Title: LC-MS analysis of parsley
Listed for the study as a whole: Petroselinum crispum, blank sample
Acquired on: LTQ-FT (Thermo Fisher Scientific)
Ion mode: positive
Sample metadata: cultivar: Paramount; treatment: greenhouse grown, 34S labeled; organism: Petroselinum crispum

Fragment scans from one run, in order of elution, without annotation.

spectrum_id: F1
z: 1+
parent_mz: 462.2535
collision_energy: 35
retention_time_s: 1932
moz: [283.1235, 284.1923, 285.2136, 446.8770]
ab: [53, 55, 100, 11]

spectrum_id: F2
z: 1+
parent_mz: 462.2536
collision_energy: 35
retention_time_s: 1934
moz: [283.1743, 284.1101, 285.2129, 446.3511, 447.0867]
ab: [55, 47, 100, 7, 7]

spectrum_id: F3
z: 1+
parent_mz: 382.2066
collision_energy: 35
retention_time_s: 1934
moz: [238.0208, 262.1649, 319.7931, 339.3635, 353.1995, 354.1440, 359.6779, 364.2567, 366.9832, 368.2466]
ab: [31, 54, 19, 19, 45, 21, 43, 100, 19, 37]

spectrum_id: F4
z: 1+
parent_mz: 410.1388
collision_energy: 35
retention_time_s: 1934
moz: [178.1077, 263.1465, 264.0085, 281.0088, 391.2705, 392.2986]
ab: [5, 8, 8, 100, 33, 40]

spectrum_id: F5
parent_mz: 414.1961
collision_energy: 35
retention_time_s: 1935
moz: [180.1249, 258.8441, 264.7896, 291.0428, 293.2895, 300.0406, 360.1338, 370.2776, 386.1499, 395.7779]
ab: [51, 40, 44, 66, 65, 35, 39, 39, 64, 100]

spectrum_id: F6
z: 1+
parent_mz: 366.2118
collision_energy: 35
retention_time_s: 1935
moz: [216.1302, 221.8948, 235.1228, 263.9871, 312.1167, 319.7790, 322.2715, 348.2643, 349.0903, 357.0455]
ab: [13, 13, 12, 16, 16, 16, 12, 100, 12, 31]

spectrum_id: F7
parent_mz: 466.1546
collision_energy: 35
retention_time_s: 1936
moz: [305.1821]
ab: [100]

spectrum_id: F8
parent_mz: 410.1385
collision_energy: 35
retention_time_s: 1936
moz: [178.1088, 263.0360, 264.0244, 281.0822, 391.1794, 392.2091]
ab: [4, 6, 9, 100, 19, 28]

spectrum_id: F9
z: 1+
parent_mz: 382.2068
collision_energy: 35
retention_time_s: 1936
moz: [170.0342, 219.9664, 279.2191, 301.1898, 305.2984, 306.3042, 313.9146, 339.8947, 354.3958, 364.1042]
ab: [46, 36, 32, 46, 28, 31, 28, 27, 27, 100]

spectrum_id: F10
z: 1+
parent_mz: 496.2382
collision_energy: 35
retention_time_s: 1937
moz: [213.0100, 316.7251, 334.1531, 349.1270, 407.4534, 411.3806, 421.0210, 460.2512, 478.2269, 486.9405]
ab: [7, 24, 100, 17, 8, 10, 9, 9, 20, 12]

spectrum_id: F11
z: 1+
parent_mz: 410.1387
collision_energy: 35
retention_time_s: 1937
moz: [178.0819, 263.0029, 263.9684, 281.0166, 391.2109, 392.2234]
ab: [6, 5, 8, 100, 11, 18]

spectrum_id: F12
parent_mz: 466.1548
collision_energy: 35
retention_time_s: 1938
moz: [305.2209]
ab: [100]

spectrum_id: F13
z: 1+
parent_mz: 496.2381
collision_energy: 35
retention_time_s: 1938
moz: [248.0476, 257.2172, 316.2257, 317.0616, 334.2173, 364.2263, 367.1830, 419.2217, 478.1388, 487.4055]
ab: [9, 15, 10, 9, 100, 10, 19, 10, 36, 19]

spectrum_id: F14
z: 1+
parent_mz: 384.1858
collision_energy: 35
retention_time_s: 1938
moz: [197.9641, 222.1459, 255.2165, 259.1607, 267.1649, 282.1681, 301.1325, 338.2762, 366.2523, 367.1780]
ab: [39, 34, 13, 17, 21, 29, 16, 23, 100, 24]

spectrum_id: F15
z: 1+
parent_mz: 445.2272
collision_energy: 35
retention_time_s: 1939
moz: [225.2876, 239.2513, 268.2136, 312.1711, 371.4387, 387.1833, 392.0325, 399.9687, 428.1007, 428.8614]
ab: [27, 28, 28, 26, 38, 38, 30, 25, 100, 24]

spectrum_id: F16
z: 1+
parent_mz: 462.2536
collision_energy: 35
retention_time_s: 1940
moz: [283.1359, 444.7979]
ab: [100, 5]

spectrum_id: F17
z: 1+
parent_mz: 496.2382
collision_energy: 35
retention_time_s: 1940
moz: [248.1216, 260.9069, 334.1379, 367.4195, 411.3411, 437.2268, 451.2356, 478.0474, 478.8565, 487.3946]
ab: [10, 7, 100, 7, 13, 9, 8, 37, 11, 11]

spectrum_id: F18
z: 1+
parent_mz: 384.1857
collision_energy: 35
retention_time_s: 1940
moz: [222.1776, 227.9220, 272.0982, 295.3241, 318.2986, 344.2370, 348.2452, 354.9045, 366.1815, 367.2185]
ab: [19, 14, 14, 16, 18, 24, 17, 25, 100, 18]

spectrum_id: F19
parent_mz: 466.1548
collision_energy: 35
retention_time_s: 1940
moz: [305.1785]
ab: [100]

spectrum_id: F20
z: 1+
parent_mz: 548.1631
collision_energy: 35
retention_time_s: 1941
moz: [215.1407, 319.0242, 335.8068, 336.8074, 494.8026, 511.1447, 511.8773, 512.6900, 528.6409, 530.2434]
ab: [12, 29, 12, 43, 17, 7, 19, 100, 7, 7]

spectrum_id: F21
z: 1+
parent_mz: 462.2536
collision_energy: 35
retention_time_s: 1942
moz: [283.1760]
ab: [100]

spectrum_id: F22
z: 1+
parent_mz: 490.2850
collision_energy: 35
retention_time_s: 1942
moz: [283.0950]
ab: [100]

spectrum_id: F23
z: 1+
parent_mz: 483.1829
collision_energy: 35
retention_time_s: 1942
moz: [250.2159, 263.0748, 275.0680, 280.0752, 321.1963, 333.0920, 379.1662, 397.1684, 464.1164, 465.5119]
ab: [8, 7, 9, 28, 100, 7, 29, 35, 18, 30]

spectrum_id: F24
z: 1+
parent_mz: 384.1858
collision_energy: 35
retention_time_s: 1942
moz: [186.8716, 205.0374, 281.9719, 294.8911, 303.1707, 318.1821, 324.0410, 339.7846, 366.2808, 367.2953]
ab: [36, 32, 57, 44, 26, 36, 47, 28, 100, 83]

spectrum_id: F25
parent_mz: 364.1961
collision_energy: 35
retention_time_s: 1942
moz: [202.2450, 243.8856, 247.1158, 264.1682, 283.0320, 298.1338, 300.9646, 304.7578, 319.0015, 346.0148]
ab: [100, 48, 41, 31, 35, 28, 32, 51, 32, 97]

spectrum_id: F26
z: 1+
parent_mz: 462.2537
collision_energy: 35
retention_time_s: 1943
moz: [283.1258, 444.9009]
ab: [100, 4]

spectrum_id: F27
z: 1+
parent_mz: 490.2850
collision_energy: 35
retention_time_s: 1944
moz: [283.1179]
ab: [100]

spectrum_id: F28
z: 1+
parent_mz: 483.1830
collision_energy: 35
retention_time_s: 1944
moz: [280.1558, 320.1733, 321.0921, 378.2586, 379.2893, 396.0988, 397.2329, 438.1349, 464.2623, 465.3817]
ab: [26, 10, 55, 12, 34, 17, 100, 17, 42, 19]

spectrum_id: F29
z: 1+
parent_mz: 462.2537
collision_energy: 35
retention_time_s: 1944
moz: [283.2715, 284.1771, 445.4267]
ab: [81, 100, 9]

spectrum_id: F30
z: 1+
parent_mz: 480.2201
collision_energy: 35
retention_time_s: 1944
moz: [248.0826, 333.1262, 377.3112, 395.0779]
ab: [8, 4, 48, 100]

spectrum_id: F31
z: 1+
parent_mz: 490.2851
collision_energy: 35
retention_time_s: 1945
moz: [283.1042]
ab: [100]

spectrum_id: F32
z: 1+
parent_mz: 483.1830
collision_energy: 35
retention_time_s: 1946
moz: [280.2973, 321.1704, 378.2758, 379.2488, 394.9789, 396.2318, 397.1623, 398.1884, 464.2281, 465.1476]
ab: [15, 55, 15, 48, 11, 45, 100, 10, 44, 24]

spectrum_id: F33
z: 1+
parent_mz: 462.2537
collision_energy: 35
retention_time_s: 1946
moz: [283.1623, 284.1783, 445.3099, 446.0844]
ab: [63, 100, 5, 7]

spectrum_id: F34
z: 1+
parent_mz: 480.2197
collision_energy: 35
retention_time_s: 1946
moz: [248.1339, 333.2451, 377.2788, 395.0722]
ab: [10, 5, 48, 100]

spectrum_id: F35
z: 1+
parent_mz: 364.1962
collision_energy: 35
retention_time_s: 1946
moz: [160.1187, 165.9676, 175.2161, 202.2190, 283.0692, 298.1907, 322.0921, 335.2644, 346.1205, 354.8806]
ab: [46, 36, 46, 91, 36, 38, 33, 40, 100, 49]

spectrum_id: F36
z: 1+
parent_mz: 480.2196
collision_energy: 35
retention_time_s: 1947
moz: [248.1584, 333.0527, 377.2198, 395.0534]
ab: [9, 4, 50, 100]

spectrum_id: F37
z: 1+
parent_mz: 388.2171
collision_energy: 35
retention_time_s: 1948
moz: [209.0572]
ab: [100]

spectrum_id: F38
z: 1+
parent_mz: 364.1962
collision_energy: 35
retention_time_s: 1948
moz: [120.9930, 166.1313, 166.8158, 201.0229, 202.1181, 318.0585, 321.1522, 335.2874, 346.1415, 347.0326]
ab: [23, 52, 35, 52, 100, 51, 29, 28, 89, 25]

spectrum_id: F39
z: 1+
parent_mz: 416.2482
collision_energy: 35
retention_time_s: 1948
moz: [209.0422]
ab: [100]

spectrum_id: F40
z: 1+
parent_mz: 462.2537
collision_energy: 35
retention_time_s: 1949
moz: [283.1716, 284.1815, 445.2436]
ab: [56, 100, 6]

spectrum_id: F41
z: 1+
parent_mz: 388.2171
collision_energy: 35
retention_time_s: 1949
moz: [209.0746]
ab: [100]

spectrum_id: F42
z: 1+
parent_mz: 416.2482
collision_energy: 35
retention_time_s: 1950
moz: [209.0278]
ab: [100]

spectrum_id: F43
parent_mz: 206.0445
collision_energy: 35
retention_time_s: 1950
moz: [187.9206]
ab: [100]

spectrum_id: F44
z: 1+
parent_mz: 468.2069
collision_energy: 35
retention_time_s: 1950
moz: [305.2543, 306.2880, 401.6590, 405.1738, 424.0922, 426.0237, 432.7075, 450.1256, 451.3472, 457.4052]
ab: [58, 100, 8, 12, 9, 10, 17, 29, 16, 7]

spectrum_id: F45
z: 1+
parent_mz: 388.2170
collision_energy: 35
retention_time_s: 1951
moz: [209.0332]
ab: [100]

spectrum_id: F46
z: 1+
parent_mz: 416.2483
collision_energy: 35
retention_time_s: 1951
moz: [209.0637]
ab: [100]

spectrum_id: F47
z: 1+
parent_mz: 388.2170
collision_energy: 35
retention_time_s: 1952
moz: [209.1748, 210.1596, 333.1148, 345.1630, 371.0785, 371.8703]
ab: [87, 100, 20, 5, 4, 6]

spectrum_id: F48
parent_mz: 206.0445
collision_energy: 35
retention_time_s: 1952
moz: [187.9858]
ab: [100]

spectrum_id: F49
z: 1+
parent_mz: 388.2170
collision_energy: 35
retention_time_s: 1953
moz: [209.0591, 210.0730, 333.0682, 371.1501]
ab: [71, 100, 10, 7]

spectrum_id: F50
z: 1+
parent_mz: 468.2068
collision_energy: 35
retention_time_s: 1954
moz: [248.8482, 278.1974, 305.1817, 306.1745, 336.3560, 378.9829, 396.8167, 414.7704, 432.7030, 450.1770]
ab: [7, 9, 100, 87, 8, 9, 27, 22, 52, 34]

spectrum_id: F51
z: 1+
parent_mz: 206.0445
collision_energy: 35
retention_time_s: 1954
moz: [187.8829]
ab: [100]

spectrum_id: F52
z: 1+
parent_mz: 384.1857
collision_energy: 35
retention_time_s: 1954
moz: [120.8929, 213.0121, 229.0413, 231.0702, 333.1082, 340.3083, 350.4112, 351.0285, 368.2442, 368.9890]
ab: [20, 25, 9, 54, 43, 9, 19, 100, 14, 13]

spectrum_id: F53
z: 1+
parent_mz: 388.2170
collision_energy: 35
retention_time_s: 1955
moz: [209.0581, 210.0396, 333.1425, 345.0720, 371.0881, 371.8639]
ab: [78, 100, 10, 5, 4, 4]

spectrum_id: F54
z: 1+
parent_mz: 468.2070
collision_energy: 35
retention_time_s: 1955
moz: [166.8781, 299.2348, 305.1816, 306.3358, 397.1082, 414.7683, 422.3257, 432.6639, 450.0818, 451.1252]
ab: [10, 13, 100, 86, 27, 24, 9, 23, 25, 12]

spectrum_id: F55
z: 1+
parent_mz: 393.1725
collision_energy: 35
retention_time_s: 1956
moz: [231.0711]
ab: [100]

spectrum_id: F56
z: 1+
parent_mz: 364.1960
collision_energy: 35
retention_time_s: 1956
moz: [189.0042, 203.1368, 292.3056, 303.3062, 309.2339, 328.9921, 336.2607, 337.1535, 347.1568, 351.2709]
ab: [21, 15, 10, 14, 6, 12, 10, 8, 100, 8]

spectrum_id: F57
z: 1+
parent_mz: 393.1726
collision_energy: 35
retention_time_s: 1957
moz: [231.0770, 245.0226]
ab: [100, 7]

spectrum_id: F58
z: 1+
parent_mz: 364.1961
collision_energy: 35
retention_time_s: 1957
moz: [200.9021, 202.0559, 241.7998, 278.7914, 297.3668, 329.3312, 333.2826, 347.1957, 351.2453, 355.7195]
ab: [6, 9, 9, 6, 11, 10, 10, 100, 8, 13]

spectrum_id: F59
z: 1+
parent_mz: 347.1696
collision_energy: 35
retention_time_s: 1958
moz: [108.9493, 139.0654, 157.0969, 167.0088, 185.0812, 190.9170, 287.0884, 311.1616, 329.1563, 337.7910]
ab: [7, 41, 15, 18, 60, 8, 56, 66, 100, 12]

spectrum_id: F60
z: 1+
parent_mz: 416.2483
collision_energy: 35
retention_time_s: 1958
moz: [209.0373, 210.0709]
ab: [100, 96]

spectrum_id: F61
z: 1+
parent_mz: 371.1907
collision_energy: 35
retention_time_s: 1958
moz: [191.0856, 203.0829, 247.0867, 281.1203, 299.0399, 323.0403, 325.2033, 335.1332, 353.1158, 362.1252]
ab: [20, 44, 8, 10, 8, 10, 20, 8, 100, 11]

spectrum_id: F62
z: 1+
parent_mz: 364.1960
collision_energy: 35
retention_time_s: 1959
moz: [152.0297, 189.2051, 303.3233, 319.1309, 320.6556, 329.0274, 347.1291]
ab: [4, 11, 5, 6, 5, 8, 100]

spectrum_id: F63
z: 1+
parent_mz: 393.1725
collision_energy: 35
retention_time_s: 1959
moz: [231.1022]
ab: [100]

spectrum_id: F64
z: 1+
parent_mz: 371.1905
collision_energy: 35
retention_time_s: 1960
moz: [191.0952, 203.0607, 209.0554, 247.2508, 295.2896, 323.1467, 325.1562, 328.2881, 335.2935, 353.2055]
ab: [6, 58, 23, 10, 8, 13, 7, 7, 5, 100]

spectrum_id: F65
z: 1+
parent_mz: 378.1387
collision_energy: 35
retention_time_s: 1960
moz: [229.8808, 231.0725, 234.1152, 249.2392, 302.2533, 316.1528, 332.3036, 334.3617, 342.1172, 360.2328]
ab: [19, 40, 21, 49, 14, 15, 13, 100, 17, 28]

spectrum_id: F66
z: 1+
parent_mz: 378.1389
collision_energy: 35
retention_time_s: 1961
moz: [205.0145, 230.1485, 231.1448, 249.2332, 276.0196, 332.1872, 333.3797, 334.3340, 360.2337, 369.2300]
ab: [14, 20, 18, 12, 26, 22, 44, 100, 73, 17]

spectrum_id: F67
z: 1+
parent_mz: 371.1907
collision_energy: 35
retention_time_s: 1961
moz: [172.8864, 203.0956, 208.9721, 255.1298, 269.2747, 309.1183, 311.3035, 323.1722, 335.2023, 353.0712]
ab: [5, 29, 6, 6, 11, 7, 5, 5, 6, 100]

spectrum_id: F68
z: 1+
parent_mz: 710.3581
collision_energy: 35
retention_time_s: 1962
moz: [363.8641, 376.4105, 454.1606, 478.2192, 505.0267, 508.2238, 666.1767, 675.1411, 692.3311, 698.4939]
ab: [86, 58, 56, 61, 80, 100, 74, 63, 66, 62]

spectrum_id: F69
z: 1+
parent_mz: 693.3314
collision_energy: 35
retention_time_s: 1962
moz: [457.2358, 489.1033, 509.1738, 519.9442, 525.3024, 530.4794, 577.4298, 608.3818, 662.2833, 663.1179]
ab: [52, 33, 33, 88, 81, 95, 100, 42, 48, 60]

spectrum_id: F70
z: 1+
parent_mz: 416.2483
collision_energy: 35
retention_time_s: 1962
moz: [133.0482, 209.0632, 210.1367]
ab: [4, 100, 97]

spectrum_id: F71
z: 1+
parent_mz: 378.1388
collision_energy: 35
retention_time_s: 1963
moz: [205.0853, 230.2793, 231.1989, 249.1308, 257.0472, 332.1577, 333.2259, 334.3227, 335.1933, 360.3061]
ab: [43, 25, 50, 26, 18, 25, 32, 100, 13, 11]

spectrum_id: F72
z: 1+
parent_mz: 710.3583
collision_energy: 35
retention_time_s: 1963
moz: [260.9460, 352.2917, 443.4511, 548.2485, 566.2270, 578.5978, 633.7529, 644.3759, 689.8896, 692.3995]
ab: [24, 100, 33, 36, 41, 31, 35, 19, 39, 73]

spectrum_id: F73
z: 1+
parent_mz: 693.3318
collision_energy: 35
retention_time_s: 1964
moz: [418.9879, 476.7884, 513.3354, 520.2003, 529.0827, 531.1131, 559.3503, 574.6558, 675.3865, 676.5915]
ab: [30, 20, 34, 100, 21, 21, 27, 54, 37, 53]

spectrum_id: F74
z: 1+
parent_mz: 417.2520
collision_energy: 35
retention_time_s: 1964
moz: [209.0093, 210.1541]
ab: [92, 100]

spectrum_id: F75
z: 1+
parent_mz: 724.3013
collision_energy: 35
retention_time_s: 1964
moz: [428.8955, 481.8550, 485.9418, 544.0156, 562.0657, 580.0358, 595.1949, 602.5224, 687.7296, 706.1321]
ab: [21, 22, 26, 46, 67, 80, 35, 37, 47, 100]

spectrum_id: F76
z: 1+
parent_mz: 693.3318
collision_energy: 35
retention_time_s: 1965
moz: [311.0997, 346.2847, 389.1624, 438.8094, 558.1745, 602.8100, 657.4387, 658.2637, 675.8161, 683.6523]
ab: [21, 24, 33, 100, 36, 18, 36, 32, 60, 38]

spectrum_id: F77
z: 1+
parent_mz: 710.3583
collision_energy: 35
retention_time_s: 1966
moz: [261.1150, 337.9061, 442.8126, 505.0098, 521.2374, 547.0030, 548.0765, 643.8566, 674.3140, 692.2217]
ab: [18, 34, 19, 53, 24, 42, 75, 21, 24, 100]

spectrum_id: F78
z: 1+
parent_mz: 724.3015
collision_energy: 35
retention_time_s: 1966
moz: [283.2227, 378.1719, 400.1136, 406.3585, 500.0518, 522.1567, 562.0200, 574.0403, 592.1245, 702.4800]
ab: [51, 57, 94, 48, 69, 63, 82, 51, 53, 100]

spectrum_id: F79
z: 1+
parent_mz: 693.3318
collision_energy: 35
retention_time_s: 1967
moz: [407.8692, 417.7542, 449.2812, 528.1194, 532.4813, 589.5450, 628.4124, 652.3735, 676.2314, 678.2764]
ab: [62, 39, 39, 46, 80, 40, 48, 52, 100, 49]

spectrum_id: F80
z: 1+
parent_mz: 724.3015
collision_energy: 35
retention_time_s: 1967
moz: [330.1834, 389.3068, 430.0590, 445.3224, 460.4752, 546.7972, 592.1432, 643.3999, 706.1484, 706.7670]
ab: [42, 58, 46, 84, 47, 83, 100, 94, 90, 51]

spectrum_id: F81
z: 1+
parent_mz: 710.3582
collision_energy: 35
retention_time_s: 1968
moz: [281.3120, 378.0329, 436.3246, 464.1235, 495.2205, 549.0460, 577.1728, 579.4628, 582.2049, 693.4316]
ab: [10, 10, 12, 13, 17, 100, 13, 16, 17, 21]

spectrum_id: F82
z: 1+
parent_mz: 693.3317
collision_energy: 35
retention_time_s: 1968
moz: [340.2137, 509.9689, 512.2012, 513.7438, 532.2214, 575.3500, 621.0108, 656.2723, 658.2737, 676.1312]
ab: [50, 52, 36, 51, 100, 40, 65, 55, 41, 84]

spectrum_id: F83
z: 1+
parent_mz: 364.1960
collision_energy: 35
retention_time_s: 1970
moz: [167.0263, 173.1698, 185.0607, 188.1438, 201.9268, 276.3389, 319.9399, 337.3484, 347.2404, 355.7617]
ab: [100, 32, 45, 32, 33, 53, 31, 40, 73, 41]

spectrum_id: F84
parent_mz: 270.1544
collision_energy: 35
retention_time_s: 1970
moz: [153.0583, 183.9714, 189.1190, 200.1492, 226.2688, 226.9698, 233.0960, 252.2057, 253.0632, 255.7668]
ab: [16, 8, 15, 11, 8, 9, 23, 100, 36, 10]

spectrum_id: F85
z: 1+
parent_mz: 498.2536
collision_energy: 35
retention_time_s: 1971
moz: [208.8715, 316.2206, 328.3625, 336.1063, 337.1377, 366.1644, 433.2378, 477.5191, 480.1861, 481.2631]
ab: [18, 12, 15, 84, 17, 16, 15, 25, 100, 18]

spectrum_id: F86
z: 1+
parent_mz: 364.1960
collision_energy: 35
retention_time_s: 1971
moz: [204.1373, 218.9858, 234.0413, 276.2885, 285.2901, 289.7838, 319.9988, 325.2859, 331.0507, 348.1851]
ab: [55, 51, 46, 56, 81, 45, 77, 52, 79, 100]

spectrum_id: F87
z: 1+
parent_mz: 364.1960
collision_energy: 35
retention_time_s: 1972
moz: [139.1682, 167.1076, 184.1155, 202.2314, 274.1897, 277.2315, 293.1539, 345.9282, 347.2375, 355.7452]
ab: [40, 100, 27, 21, 20, 47, 70, 26, 30, 21]

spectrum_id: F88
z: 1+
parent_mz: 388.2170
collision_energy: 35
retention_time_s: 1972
moz: [209.0859]
ab: [100]

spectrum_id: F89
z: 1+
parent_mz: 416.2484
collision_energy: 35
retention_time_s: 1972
moz: [209.0505]
ab: [100]

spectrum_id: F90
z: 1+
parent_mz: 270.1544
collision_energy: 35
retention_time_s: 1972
moz: [99.9471, 153.8823, 161.9934, 190.8827, 210.0975, 226.0527, 228.8661, 252.3186, 253.0712, 255.2309]
ab: [5, 5, 5, 5, 6, 15, 11, 45, 100, 10]

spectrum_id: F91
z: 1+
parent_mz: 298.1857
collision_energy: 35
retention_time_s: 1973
moz: [136.0028, 253.0714]
ab: [5, 100]

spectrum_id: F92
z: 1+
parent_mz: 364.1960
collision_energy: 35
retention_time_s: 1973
moz: [139.1749, 167.0661, 185.1744, 202.2409, 217.1226, 310.9657, 318.2859, 345.9420, 347.1354, 354.3090]
ab: [30, 100, 50, 14, 17, 25, 51, 45, 22, 21]

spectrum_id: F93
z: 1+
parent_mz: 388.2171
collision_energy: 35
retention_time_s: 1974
moz: [209.0576]
ab: [100]

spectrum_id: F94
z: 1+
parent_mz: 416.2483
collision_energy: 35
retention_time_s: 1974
moz: [209.0208]
ab: [100]

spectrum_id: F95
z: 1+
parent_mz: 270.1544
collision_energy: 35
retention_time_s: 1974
moz: [253.0151]
ab: [100]

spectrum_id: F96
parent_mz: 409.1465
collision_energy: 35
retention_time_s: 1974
moz: [247.1208, 279.1265, 301.0377, 349.2354, 363.1653, 364.0971, 365.2105, 367.1951, 390.2841, 391.3248]
ab: [29, 60, 15, 37, 31, 66, 100, 63, 45, 53]

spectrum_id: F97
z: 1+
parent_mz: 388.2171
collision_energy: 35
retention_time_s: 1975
moz: [209.0562]
ab: [100]

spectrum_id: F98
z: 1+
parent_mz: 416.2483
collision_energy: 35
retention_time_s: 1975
moz: [209.1509]
ab: [100]

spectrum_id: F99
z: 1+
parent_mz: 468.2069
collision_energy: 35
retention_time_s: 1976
moz: [167.0973, 288.0912, 289.1068, 305.3332, 306.2017, 397.2812, 404.1685, 414.4387, 415.1849, 450.2234]
ab: [42, 58, 34, 36, 100, 51, 22, 39, 21, 85]

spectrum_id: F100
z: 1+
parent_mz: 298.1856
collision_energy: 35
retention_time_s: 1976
moz: [135.9760, 253.0383]
ab: [6, 100]

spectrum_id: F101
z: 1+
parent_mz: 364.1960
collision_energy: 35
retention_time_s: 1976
moz: [203.1712, 263.9630, 294.9998, 304.1745, 330.1887, 331.1808, 339.1796, 348.2564, 350.8575, 357.3971]
ab: [22, 11, 16, 15, 48, 17, 29, 100, 17, 28]

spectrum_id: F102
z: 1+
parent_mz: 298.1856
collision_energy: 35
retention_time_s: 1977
moz: [135.9776, 253.0336]
ab: [6, 100]

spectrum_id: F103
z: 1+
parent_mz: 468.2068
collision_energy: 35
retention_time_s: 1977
moz: [167.1025, 288.2549, 289.1472, 306.2096, 397.2375, 414.0003, 414.9410, 429.5257, 432.3324, 450.2177]
ab: [48, 36, 30, 100, 35, 15, 22, 12, 18, 62]

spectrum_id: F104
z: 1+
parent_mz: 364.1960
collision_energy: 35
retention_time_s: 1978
moz: [127.1243, 187.0181, 190.8849, 243.1287, 282.1226, 284.3453, 306.2029, 328.2550, 348.3756, 356.8889]
ab: [29, 69, 24, 27, 30, 22, 27, 36, 100, 92]

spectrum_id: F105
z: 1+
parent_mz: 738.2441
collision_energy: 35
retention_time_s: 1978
moz: [401.3545, 463.0928, 514.4598, 526.4477, 558.0794, 575.6464, 606.3615, 692.1562, 719.2554, 720.3070]
ab: [29, 34, 41, 28, 89, 55, 38, 29, 28, 100]

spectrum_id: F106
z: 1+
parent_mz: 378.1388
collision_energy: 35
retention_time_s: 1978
moz: [199.0818, 200.1897, 247.1371, 291.0704, 297.8373, 313.2900, 335.1054, 347.1532, 361.1757, 369.8170]
ab: [44, 11, 15, 32, 16, 29, 13, 28, 100, 19]

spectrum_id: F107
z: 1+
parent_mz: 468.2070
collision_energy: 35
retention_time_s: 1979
moz: [167.1448, 230.9970, 288.1634, 289.0491, 305.8180, 396.1940, 397.0268, 414.7549, 433.0243, 450.1423]
ab: [18, 18, 46, 17, 90, 17, 44, 24, 22, 100]

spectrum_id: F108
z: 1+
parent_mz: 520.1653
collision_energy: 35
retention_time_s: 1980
moz: [147.0239, 164.9998, 308.8754, 320.2540, 320.9901, 323.0941, 338.8151, 484.2140, 484.9290, 502.1108]
ab: [24, 22, 67, 26, 100, 43, 88, 18, 34, 23]

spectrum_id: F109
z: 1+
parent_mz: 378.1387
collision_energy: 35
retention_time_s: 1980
moz: [199.8954, 216.2039, 216.9441, 318.7465, 335.0454, 342.3302, 358.2776, 361.1687, 362.1520, 364.1956]
ab: [25, 10, 18, 11, 16, 15, 15, 100, 17, 13]

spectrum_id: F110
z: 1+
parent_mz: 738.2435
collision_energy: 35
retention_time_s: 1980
moz: [346.1297, 434.1623, 496.3940, 542.3126, 616.7455, 660.6653, 701.2014, 702.4086, 719.7221, 729.7260]
ab: [34, 27, 81, 34, 30, 31, 44, 40, 51, 100]

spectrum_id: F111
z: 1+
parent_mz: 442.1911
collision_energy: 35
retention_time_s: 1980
moz: [163.0036, 320.2689, 320.9322, 338.7272, 423.9287]
ab: [6, 9, 60, 100, 5]

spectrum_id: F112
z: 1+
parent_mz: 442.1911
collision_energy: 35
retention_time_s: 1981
moz: [162.8769, 320.2877, 320.9868, 338.7924]
ab: [8, 13, 50, 100]

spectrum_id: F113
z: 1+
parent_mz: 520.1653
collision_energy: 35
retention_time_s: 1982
moz: [147.0623, 162.8906, 164.9853, 309.1452, 320.7884, 323.0933, 338.8436, 484.8095, 502.1746, 502.7985]
ab: [20, 18, 19, 41, 100, 36, 80, 41, 16, 16]

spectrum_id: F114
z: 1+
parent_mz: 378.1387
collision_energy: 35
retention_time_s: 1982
moz: [199.9831, 215.1023, 217.0649, 236.9570, 279.9072, 317.2250, 332.2557, 351.0675, 361.0228, 361.9981]
ab: [16, 9, 15, 11, 9, 14, 10, 12, 100, 21]

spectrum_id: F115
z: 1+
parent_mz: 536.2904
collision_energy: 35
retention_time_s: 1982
moz: [357.1919, 518.7421]
ab: [100, 8]

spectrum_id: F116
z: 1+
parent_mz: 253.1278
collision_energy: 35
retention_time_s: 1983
moz: [102.9079, 133.0802, 146.9902, 207.0583, 235.0088]
ab: [15, 11, 12, 41, 100]

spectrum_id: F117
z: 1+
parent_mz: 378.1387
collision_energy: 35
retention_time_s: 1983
moz: [180.0120, 181.0412, 199.0007, 213.0221, 215.9559, 234.2313, 359.8002, 361.3639, 369.2231]
ab: [16, 6, 100, 7, 5, 5, 20, 5, 10]

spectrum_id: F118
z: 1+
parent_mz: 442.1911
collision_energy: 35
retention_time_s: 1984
moz: [162.8857, 249.0594, 319.8458, 320.8671, 338.1834, 338.9681]
ab: [7, 4, 6, 53, 22, 100]
